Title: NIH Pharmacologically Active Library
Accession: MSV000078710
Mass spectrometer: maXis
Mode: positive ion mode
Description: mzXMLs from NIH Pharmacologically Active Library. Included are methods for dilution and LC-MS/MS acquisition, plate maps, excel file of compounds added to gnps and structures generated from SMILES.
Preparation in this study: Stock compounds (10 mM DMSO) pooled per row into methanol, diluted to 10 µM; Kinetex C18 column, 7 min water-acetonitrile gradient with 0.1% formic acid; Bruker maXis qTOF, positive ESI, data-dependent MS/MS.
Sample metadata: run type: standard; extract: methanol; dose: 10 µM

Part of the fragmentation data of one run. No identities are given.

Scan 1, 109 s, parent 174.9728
120.9583 20
129.0823 71
136.9365 64
138.8671 37
138.9539 45
139.9481 52
156.9637 50
158.8786 46
174.9741 100

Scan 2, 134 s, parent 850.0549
300.9317 28
335.2929 21
391.2788 4
418.8059 26
467.9987 26
501.8561 22
545.2338 31
546.9128 20
586.1997 33
606.7610 27
613.7872 44
635.1285 49
675.9473 36
680.0986 14
734.9518 32
753.8273 24
807.5345 10
807.9861 100
807.9938 50

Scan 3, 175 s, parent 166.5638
95.0212 53
105.0552 49
107.0269 40
117.0504 66
119.0572 47
120.0452 57
121.0724 32
122.0408 100
122.0753 38
128.0647 44
135.0474 60
146.0530 38
156.0765 40

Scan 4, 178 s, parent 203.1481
67.9746 9
118.0610 22
119.0726 14
122.9300 11
123.0756 14
127.9746 10
133.9763 6
134.0952 100
134.9780 12
135.1035 15
135.8860 6
138.0473 10
140.9720 14
141.9782 12
143.0688 11
160.0828 9
160.1382 12
160.9553 13
161.0967 12
175.1048 11
190.1163 8
195.9343 8

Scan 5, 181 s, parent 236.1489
59.0253 18
101.9489 24
107.0599 21
118.0406 22
119.0570 22
121.0731 100
121.1137 4
122.0794 25
129.9294 22
131.0591 19
132.0820 16
133.0768 25
134.0722 56
136.8875 8
146.0652 22
147.0903 65
148.0995 21
157.0724 22
159.1069 16
189.1037 23
202.9495 21
210.8565 9
219.1709 21

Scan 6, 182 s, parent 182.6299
91.0536 21
95.9702 16
98.9608 12
101.9510 23
104.0599 20
106.0673 22
117.0545 15
118.0666 18
119.0744 21
120.0719 14
121.0853 19
126.9632 20
128.9399 20
130.0634 19
132.0800 14
133.0907 21
134.0966 100
135.0981 15
136.0831 27
139.0501 7
146.0911 25
158.0994 15
160.0725 21

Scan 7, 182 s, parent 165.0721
64.0678 11
91.0682 12
95.0324 12
99.0241 14
105.0449 14
113.0443 17
118.0645 17
119.0549 13
120.0472 14
120.9977 13
121.0756 60
122.0397 14
123.0253 100
124.0268 11
127.0462 14
128.0481 14
132.0708 13
135.0446 23
139.0525 12
145.0706 16
147.0858 14
148.0899 13
155.0659 15

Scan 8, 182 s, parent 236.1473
84.0173 43
94.0843 28
101.9450 35
111.9708 23
112.0867 40
118.0429 21
121.0764 97
122.8725 28
133.0011 20
134.0614 39
134.0775 24
146.0600 28
147.0912 100
150.9496 30
152.9466 36
160.0801 32
162.0909 24
172.0719 31
174.0933 25
178.0070 38
188.1044 22
189.1010 37
190.1518 9
196.9215 31
198.9292 26

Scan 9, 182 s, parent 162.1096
91.0208 12
94.0650 12
95.0308 12
100.9566 12
115.9675 11
118.0645 12
119.0648 14
121.0748 100
122.0971 7
123.0233 61
129.0688 11
131.0732 14
132.0777 10
133.0825 15
134.0970 15
135.0948 14
147.0889 10

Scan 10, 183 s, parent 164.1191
89.8793 12
91.0568 14
92.0586 14
93.0639 12
95.0275 29
98.0343 16
107.0309 15
111.0230 13
117.0566 12
118.0641 28
121.0763 100
122.0398 15
122.0743 25
122.9541 12
123.0233 80
123.0556 13
124.0293 13
124.8639 13
126.0499 16
131.0800 16
134.0938 41
136.1017 14
146.0527 12
146.0967 14
147.0916 22
152.0593 14
156.0787 12
164.1185 27

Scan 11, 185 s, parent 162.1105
89.0404 3
91.0525 4
95.0715 3
103.0523 4
105.0652 3
115.0562 3
117.0567 6
118.0647 45
119.0711 17
121.0752 10
123.0214 4
129.0733 2
130.0642 3
131.0733 6
132.0773 5
133.0887 12
134.0965 100
135.0985 8
145.0490 3
146.0966 5
147.1018 3
160.1114 3

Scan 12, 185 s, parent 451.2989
118.0654 3
119.0687 3
119.0841 3
134.0955 100
135.0984 18
144.0823 2
148.1140 3
158.0955 5
159.1008 8
160.1104 42
161.1158 4
174.1265 19
190.1201 3
200.1550 2
216.1339 3
309.1961 3
321.1991 3
323.2104 2
324.2182 32
325.2222 8
335.2097 15
336.2139 4
350.2325 15
351.2353 8
362.0013 2
365.2614 6
